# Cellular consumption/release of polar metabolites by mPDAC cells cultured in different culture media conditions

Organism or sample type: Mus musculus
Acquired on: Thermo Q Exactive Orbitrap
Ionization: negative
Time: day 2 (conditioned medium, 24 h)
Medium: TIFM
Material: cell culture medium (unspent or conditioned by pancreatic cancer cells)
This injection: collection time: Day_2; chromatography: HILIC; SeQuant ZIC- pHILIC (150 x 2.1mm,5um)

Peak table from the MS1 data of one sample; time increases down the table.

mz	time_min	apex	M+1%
160.951	10.22	2.4e4	-
133.993	10.22	2.2e4	-
287.111	10.24	1.6e5	-
358.991	10.24	1.4e5	17
283.010	10.24	1.1e5	-
247.992	10.24	1.0e5	-
284.101	10.24	9.9e4	-
209.936	10.24	9.8e4	-
355.981	10.24	9.3e4	-
279.002	10.24	8.1e4	-
265.085	10.24	7.9e4	-
280.000	10.24	7.3e4	-
319.030	10.24	7.2e4	-
225.112	10.24	6.5e4	-
293.178	10.24	6.3e4	-
293.131	10.24	5.8e4	-
159.476	10.24	4.2e4	-
411.093	10.24	4.2e4	-
290.121	10.24	4.1e4	-
211.933	10.24	3.7e4	-
155.948	10.24	3.3e4	-
251.034	10.24	3.0e4	-
282.012	10.26	1.7e5	17
94.978	10.26	1.1e5	-
203.035	10.26	9.8e4	-
306.079	10.26	8.4e4	-
249.999	10.26	8.2e4	-
354.083	10.26	7.5e4	-
284.140	10.26	5.8e4	-
185.024	10.26	5.5e4	-
334.102	10.26	4.7e4	-
280.009	10.26	3.8e4	-
130.958	10.26	3.0e4	-
108.043	10.26	2.8e4	-
188.941	10.26	2.4e4	-
142.918	10.26	2.2e4	-
184.969	10.26	2.1e4	-
170.998	10.28	2.0e5	-
316.113	10.28	2.0e5	-
150.024	10.28	1.7e5	-
208.085	10.28	1.1e5	-
188.094	10.28	5.2e4	-
200.025	10.28	4.8e4	-
109.050	10.28	4.5e4	-
165.060	10.28	3.1e4	-
90.972	10.28	2.9e4	-
147.039	10.28	2.9e4	-
266.942	10.30	2.5e5	-
219.067	10.30	1.7e5	-
397.992	10.30	1.3e5	-
271.063	10.30	9.6e4	-
284.953	10.30	7.6e4	-
74.028	10.30	6.0e4	-
242.963	10.30	4.2e4	-
78.920	10.30	3.4e4	-
80.917	10.30	3.3e4	-
113.000	10.30	3.2e4	-
81.552	10.30	2.9e4	-
381.103	10.30	2.9e4	-
317.099	10.32	1.7e5	-
151.054	10.32	8.3e4	-
276.079	10.32	6.9e4	-
326.112	10.32	5.5e4	-
250.079	10.32	5.1e4	-
423.931	10.32	4.8e4	-
74.994	10.32	3.3e4	-
144.137	10.32	3.1e4	-
89.206	10.32	2.4e4	-
151.057	10.34	2.2e5	-
226.096	10.34	8.7e4	-
146.092	10.34	4.5e4	-
115.958	10.34	4.2e4	-
104.414	10.34	3.5e4	-
146.693	10.34	3.5e4	-
109.795	10.34	3.2e4	-
109.239	10.34	3.0e4	-
136.735	10.34	3.0e4	-
75.477	10.34	3.0e4	-
81.197	10.34	2.8e4	-
115.947	10.34	2.7e4	-
85.251	10.34	2.7e4	-
70.628	10.34	2.7e4	-
85.182	10.34	2.6e4	-
131.036	10.36	1.2e5	-
106.070	10.36	1.0e5	-
174.033	10.36	9.7e4	-
523.376	10.36	6.6e4	-
865.162	10.36	6.1e4	-
465.160	10.36	5.8e4	-
116.047	10.36	5.1e4	-
586.758	10.36	4.9e4	-
340.995	10.36	4.5e4	-
197.527	10.36	4.5e4	-
78.036	10.36	4.4e4	-
436.948	10.36	4.2e4	-
384.522	10.36	4.1e4	-
245.159	10.36	4.0e4	-
105.937	10.36	3.9e4	-
484.932	10.36	3.7e4	-
287.174	10.36	3.7e4	-
